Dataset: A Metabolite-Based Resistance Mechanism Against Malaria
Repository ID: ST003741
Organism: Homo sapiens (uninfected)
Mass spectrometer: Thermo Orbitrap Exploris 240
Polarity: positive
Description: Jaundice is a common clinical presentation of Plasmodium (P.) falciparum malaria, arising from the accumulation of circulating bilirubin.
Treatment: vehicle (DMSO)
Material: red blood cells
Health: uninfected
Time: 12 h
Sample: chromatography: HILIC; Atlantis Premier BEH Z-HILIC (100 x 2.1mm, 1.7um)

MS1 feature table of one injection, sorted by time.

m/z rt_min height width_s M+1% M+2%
885.796 16.15 2.7e5 7 - -
723.527 16.15 2.5e5 12 - -
799.738 16.15 2.2e5 12 - -
886.350 16.15 1.9e5 10 - -
794.471 16.15 1.8e5 13 - -
779.790 16.15 1.7e5 12 - -
721.096 16.17 5.1e5 7 - -
844.551 16.17 4.8e5 33 - -
894.290 16.17 3.7e5 13 - -
837.941 16.17 3.3e5 44 - -
839.610 16.17 3.2e5 17 - -
886.526 16.17 3.0e5 19 - -
893.703 16.17 2.4e5 8 - -
845.941 16.17 2.1e5 19 - -
795.103 16.17 2.1e5 6 - -
759.000 16.17 2.0e5 17 - -
892.468 16.17 1.9e5 19 - -
846.606 16.17 1.9e5 8 - -
803.733 16.17 1.7e5 8 - -
723.287 16.18 4.2e5 18 - -
887.525 16.18 3.1e5 14 - -
802.208 16.18 3.1e5 15 - -
845.996 16.18 2.7e5 7 - -
896.408 16.18 2.0e5 28 - -
794.259 16.18 1.9e5 19 - -
759.749 16.18 1.7e5 10 - -
88.585 16.18 1.2e5 13 - -
151.096 16.18 1.1e5 12 - -
891.235 16.20 6.3e5 13 - -
796.211 16.20 5.7e5 23 - -
847.053 16.20 3.6e5 14 - -
838.496 16.20 3.5e5 6 - -
850.559 16.20 2.8e5 9 - -
839.832 16.20 2.5e5 8 - -
843.165 16.20 2.3e5 18 - -
885.408 16.20 2.2e5 10 - -
760.047 16.20 1.7e5 6 - -
797.789 16.21 3.9e5 9 - -
844.273 16.21 3.5e5 26 72 -
890.292 16.21 2.7e5 6 - -
832.271 16.21 2.2e5 18 - -
892.939 16.23 4.0e5 43 - -
844.163 16.23 3.6e5 18 - -
839.164 16.23 3.5e5 10 - -
896.467 16.23 3.1e5 30 - -
759.099 16.23 2.4e5 17 - -
758.649 16.23 2.3e5 10 - -
88.556 16.23 2.1e5 71 - -
801.472 16.23 1.9e5 5 - -
889.468 16.23 1.9e5 22 - -
857.168 16.23 1.7e5 9 - -
795.946 16.23 1.6e5 6 - -
846.054 16.23 1.4e5 5 - -
759.201 16.24 4.6e5 27 - -
858.281 16.24 3.6e5 11 - -
796.000 16.24 3.4e5 9 - -
796.683 16.24 3.2e5 17 - -
756.599 16.24 3.1e5 18 - -
758.450 16.24 2.8e5 21 - -
885.965 16.24 2.7e5 11 - -
843.220 16.24 2.5e5 8 - -
88.562 16.24 2.5e5 73 - -
839.887 16.24 2.4e5 6 - -
895.643 16.24 2.1e5 10 - -
758.801 16.24 2.1e5 11 - -
802.050 16.24 1.9e5 11 - -
102.127 16.24 1.5e5 43 - -
800.208 16.26 4.9e5 10 - -
723.144 16.26 3.6e5 24 - -
893.817 16.26 2.9e5 12 - -
798.946 16.26 2.7e5 12 - -
858.225 16.26 2.1e5 6 - -
794.998 16.26 1.9e5 14 - -
889.290 16.26 1.8e5 5 - -
757.851 16.26 1.5e5 8 - -
759.251 16.27 5.9e5 16 - -
846.942 16.27 4.7e5 9 - -
755.049 16.27 3.2e5 9 - -
794.419 16.27 2.2e5 14 - -
837.053 16.27 2.0e5 6 - -
892.411 16.27 2.0e5 15 - -
838.385 16.27 2.0e5 9 - -
754.950 16.27 1.5e5 11 - -
846.718 16.29 4.7e5 9 - -
840.165 16.29 3.8e5 5 - -
793.892 16.29 3.7e5 16 - -
756.550 16.29 3.6e5 25 - -
840.833 16.29 3.1e5 20 - -
888.880 16.29 3.1e5 36 - -
795.420 16.29 3.0e5 20 - -
838.554 16.29 2.9e5 9 - -
795.684 16.29 2.7e5 19 - -
813.215 16.29 2.7e5 5 - -
844.997 16.29 2.1e5 11 - -
882.353 16.29 2.1e5 7 - -
428.036 16.29 2.0e5 44 - -
757.601 16.30 6.3e5 15 - -
798.526 16.30 5.2e5 13 - -
798.421 16.30 5.0e5 7 - -
841.889 16.30 4.9e5 25 - -
844.217 16.30 4.8e5 5 - -
723.430 16.30 4.2e5 7 - -
799.997 16.30 3.8e5 12 - -
794.155 16.30 2.7e5 5 - -
857.768 16.30 2.3e5 10 - -
882.578 16.30 2.2e5 14 - -
892.703 16.30 2.2e5 7 - -
850.614 16.30 2.1e5 11 - -
813.268 16.30 2.0e5 12 - -
721.620 16.30 1.5e5 10 - -
838.997 16.32 4.2e5 29 44 -
794.103 16.32 3.1e5 21 - -
888.998 16.32 2.6e5 48 - -
837.830 16.32 2.0e5 5 - -
888.764 16.32 1.6e5 6 - -
848.610 16.32 1.6e5 12 - -
893.994 16.33 4.2e5 5 - -
802.418 16.33 4.1e5 13 - -
721.526 16.33 3.1e5 12 - -
890.292 16.33 2.8e5 23 - -
760.198 16.33 2.5e5 10 - -
798.894 16.33 2.5e5 11 - -
839.173 16.33 2.3e5 6 - -
886.231 16.33 1.5e5 8 - -
757.000 16.35 4.9e5 19 - -
758.401 16.35 3.4e5 10 - -
805.898 16.35 3.1e5 11 - -
891.527 16.35 3.1e5 12 - -
760.097 16.35 2.9e5 8 - -
839.332 16.35 2.8e5 36 - -
886.469 16.35 2.4e5 8 - -
801.050 16.35 2.3e5 6 - -
186.981 16.35 1.9e5 44 - -
836.442 16.35 1.8e5 12 - -
755.098 16.35 1.6e5 6 - -
758.200 16.36 3.9e5 12 - -
793.997 16.36 3.5e5 39 - -
802.260 16.36 2.2e5 9 - -
795.104 16.36 2.1e5 14 - -
885.853 16.36 2.1e5 22 - -
757.951 16.36 2.1e5 6 - -
762.097 16.36 2.0e5 12 - -
890.176 16.36 1.6e5 14 - -
844.663 16.38 4.8e5 8 - -
721.048 16.38 4.1e5 9 151 -
794.577 16.38 3.2e5 4 - -
756.350 16.38 2.4e5 20 - -
795.947 16.38 2.2e5 6 - -
762.347 16.38 1.6e5 5 - -
305.303 16.38 1.3e5 11 - -
840.665 16.40 5.2e5 9 - -
889.646 16.40 4.6e5 5 - -
837.386 16.40 3.7e5 24 64 -
759.752 16.40 3.5e5 4 46 -
844.831 16.40 3.2e5 14 - -
888.467 16.40 2.5e5 6 - -
755.148 16.40 1.9e5 6 - -
843.166 16.40 1.8e5 14 - -
723.145 16.40 1.7e5 6 195 -
756.450 16.41 3.8e5 15 - -
756.400 16.41 3.5e5 18 - -
799.892 16.41 3.3e5 21 - -
759.049 16.41 3.1e5 11 - -
838.442 16.41 2.8e5 18 - -
844.941 16.41 2.6e5 6 - -
779.882 16.41 2.4e5 17 - -
758.650 16.41 2.1e5 9 - -
721.573 16.41 1.7e5 9 - -
797.842 16.43 3.8e5 38 50 -
839.443 16.43 2.7e5 11 76 -
888.939 16.43 2.3e5 9 - -
858.503 16.43 2.3e5 13 - -
779.334 16.43 2.2e5 12 - -
894.583 16.43 1.9e5 21 - -
842.998 16.43 1.7e5 9 - -
850.447 16.44 4.4e5 4 - -
837.274 16.44 2.8e5 27 - -
848.440 16.44 1.7e5 9 - -
891.586 16.46 3.4e5 56 - -
796.632 16.46 3.1e5 25 - -
882.353 16.46 2.9e5 10 - -
893.759 16.46 2.8e5 10 - -
847.053 16.46 2.4e5 11 - -
760.348 16.46 2.4e5 6 - -
889.055 16.46 2.3e5 6 - -
896.291 16.46 2.3e5 8 - -
896.642 16.47 4.9e5 8 - -
796.053 16.47 4.1e5 6 - -
839.165 16.47 2.6e5 6 - -
893.818 16.47 2.5e5 18 - -
858.170 16.47 2.5e5 19 - -
896.584 16.47 2.2e5 23 - -
802.208 16.47 2.0e5 6 - -
850.725 16.47 1.5e5 11 - -
199.180 16.47 1.3e5 20 - -
885.521 16.49 3.6e5 17 - -
844.775 16.49 3.4e5 12 - -
894.407 16.49 3.2e5 9 - -
846.775 16.49 3.0e5 12 96 -
798.946 16.49 2.5e5 15 - -
